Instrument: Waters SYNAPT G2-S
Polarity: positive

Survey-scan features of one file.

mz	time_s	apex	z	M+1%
135.081	434	1.7e3	-	-
469.243	434	5.3e2	-	-
301.140	434	4.2e2	-	-
267.156	434	2.6e2	-	-
437.214	438	1.5e3	-	-
237.185	438	1.0e3	-	-
125.987	438	7.8e2	-	-
343.172	438	6.3e2	-	-
279.154	438	4.4e2	-	-
247.131	442	1.0e3	-	-
291.157	442	5.9e2	-	-
184.886	442	5.8e2	-	-
140.995	442	4.8e2	-	-
515.222	442	3.4e2	-	-
271.188	447	1.8e3	-	-
465.210	447	9.8e2	-	-
289.216	447	6.7e2	-	-
345.203	447	5.6e2	-	-
261.185	447	4.9e2	-	-
319.189	447	4.8e2	-	-
123.117	447	3.0e2	-	-
193.123	450	1.8e3	-	-
507.257	450	1.5e3	-	-
282.221	450	6.0e2	-	-
317.137	450	1.8e2	-	-
443.202	450	1.8e2	-	-
149.023	455	8.0e2	-	-
391.248	455	6.2e2	-	-
357.206	455	4.9e2	-	-
361.198	455	3.8e2	-	-
166.085	455	3.4e2	-	-
174.084	455	1.7e2	-	-
317.174	458	1.7e3	-	-
323.183	458	8.8e2	-	-
191.107	458	6.9e2	-	-
531.257	458	6.4e2	-	-
179.107	458	6.2e2	-	-
119.957	458	3.4e2	-	-
142.986	458	3.3e2	-	-
221.116	458	3.0e2	-	-
361.237	458	2.5e2	-	-
251.127	462	1.2e3	-	-
371.162	462	7.6e2	-	-
347.220	462	3.1e2	-	-
471.234	462	3.0e2	-	-
221.163	462	2.6e2	-	-
149.134	462	1.7e2	-	-
350.254	466	1.6e3	-	-
535.289	466	7.2e2	-	-
112.967	466	3.2e2	-	-
303.105	466	2.0e2	-	-
329.229	470	1.6e3	-	-
117.960	470	1.3e3	-	-
257.229	470	4.2e2	-	-
195.087	470	4.0e2	-	-
311.124	470	3.2e2	-	-
108.963	470	1.9e2	-	-
148.112	470	1.8e2	-	-
277.175	475	3.4e2	-	-
116.973	475	3.0e2	-	-
333.202	475	2.9e2	-	-
230.141	475	2.7e2	-	-
193.131	475	2.4e2	-	-
100.014	475	2.4e2	-	-
235.205	478	5.0e2	-	-
463.264	478	3.8e2	-	-
303.195	478	2.8e2	-	-
141.066	478	2.3e2	-	-
285.132	478	1.6e2	-	-
337.234	483	1.8e3	-	-
285.203	483	1.2e3	-	-
258.279	483	8.9e2	-	-
293.209	483	7.1e2	-	-
102.955	483	5.7e2	-	-
243.884	483	3.9e2	-	-
138.978	483	3.0e2	-	-
105.034	486	8.0e2	-	-
125.084	486	3.6e2	-	-
243.121	486	2.9e2	-	-
259.167	490	8.3e2	-	-
351.214	490	5.6e2	-	-
181.072	490	4.7e2	-	-
355.264	490	4.1e2	-	-
186.184	490	4.0e2	-	-
133.975	490	3.6e2	-	-
182.963	490	3.4e2	-	-
213.108	490	2.7e2	-	-
101.510	490	1.6e2	-	-
375.214	494	1.4e3	-	-
167.987	494	3.7e2	-	-
306.895	494	1.5e2	-	-
249.184	498	7.8e2	-	-
325.198	498	7.1e2	-	-
143.960	498	5.3e2	-	-
268.300	498	3.9e2	-	-
215.889	498	3.7e2	-	-
112.969	498	3.0e2	-	-
142.991	498	2.2e2	-	-
123.117	498	2.1e2	-	-
217.886	498	1.9e2	-	-
315.194	502	1.7e3	-	-
436.344	502	8.8e2	-	-
321.202	502	6.1e2	-	-
291.193	502	3.7e2	-	-
148.113	502	2.8e2	-	-
327.191	502	2.3e2	-	-
136.047	502	2.0e2	-	-
125.071	506	2.3e2	-	-
134.070	506	2.1e2	-	-
226.157	506	2.0e2	-	-
385.178	511	1.6e3	-	-
126.960	511	9.1e2	-	-
165.991	511	8.7e2	-	-
143.982	511	5.5e2	-	-
360.363	514	1.2e3	-	-
263.198	514	1.2e3	-	-
100.510	514	8.8e2	-	-
230.143	514	3.7e2	-	-
429.242	514	3.6e2	-	-
290.076	514	2.4e2	-	-
174.090	518	6.1e2	-	-
441.223	518	4.7e2	-	-
220.114	518	3.8e2	-	-
401.145	518	3.8e2	-	-
145.955	518	3.1e2	-	-
383.308	518	3.1e2	-	-
195.088	518	2.6e2	-	-
269.209	522	1.8e3	-	-
351.193	522	5.4e2	-	-
473.308	526	1.5e3	-	-
551.315	526	8.1e2	-	-
178.122	526	2.5e2	-	-
277.214	531	1.2e3	-	-
279.193	531	1.1e3	-	-
551.329	531	1.0e3	-	-
508.382	531	5.0e2	-	-
383.184	531	4.9e2	-	-
218.107	531	2.7e2	-	-
604.343	534	8.4e2	-	-
138.981	534	2.7e2	-	-
349.236	539	5.4e2	-	-
453.290	542	6.3e2	-	-
341.262	542	4.7e2	-	-
291.230	546	1.6e3	-	-
343.222	546	1.0e3	-	-
482.312	546	6.6e2	-	-
319.225	546	4.6e2	-	-
282.280	551	1.7e3	-	-
321.241	551	1.0e3	-	-
551.433	551	7.7e2	-	-
399.214	554	1.5e3	-	-
311.219	554	8.2e2	-	-
415.185	554	6.4e2	-	-
263.236	554	3.7e2	-	-
663.475	554	2.7e2	-	-
191.105	554	2.3e2	-	-
305.245	559	1.4e3	-	-
307.225	559	6.9e2	-	-
153.066	559	4.6e2	-	-
707.495	559	3.9e2	-	-
242.848	559	3.5e2	-	-
487.360	562	1.6e3	-	-
623.377	562	1.2e3	-	-
395.240	562	5.8e2	-	-
250.177	562	5.8e2	-	-
335.220	562	3.9e2	-	-
243.883	562	3.6e2	-	-
304.302	562	3.4e2	-	-
132.056	562	3.3e2	-	-
531.386	567	1.2e3	-	-
407.277	567	9.1e2	-	-
331.209	567	7.4e2	-	-
622.470	567	7.1e2	-	-
181.073	567	4.4e2	-	-
398.241	567	4.0e2	-	-
581.328	567	3.1e2	-	-
221.077	567	3.1e2	-	-
493.226	567	2.9e2	-	-
258.959	571	1.4e3	-	-
180.985	571	1.2e3	-	-
221.004	571	1.0e3	-	-
351.251	571	1.0e3	-	-
664.517	571	5.8e2	-	-
445.168	571	5.0e2	-	-
221.115	571	3.7e2	-	-
104.071	571	3.5e2	-	-
665.296	571	2.9e2	-	-
192.113	571	2.6e2	-	-
230.141	574	7.6e2	-	-
647.470	574	6.7e2	-	-
414.269	574	6.3e2	-	-
284.815	574	6.1e2	-	-
319.261	574	6.0e2	-	-
289.126	574	4.0e2	-	-
160.982	574	3.9e2	-	-
116.993	574	3.7e2	-	-
343.131	579	1.5e3	1	26
236.978	579	1.1e3	-	-
537.165	579	1.0e3	-	-
185.116	579	1.0e3	-	-
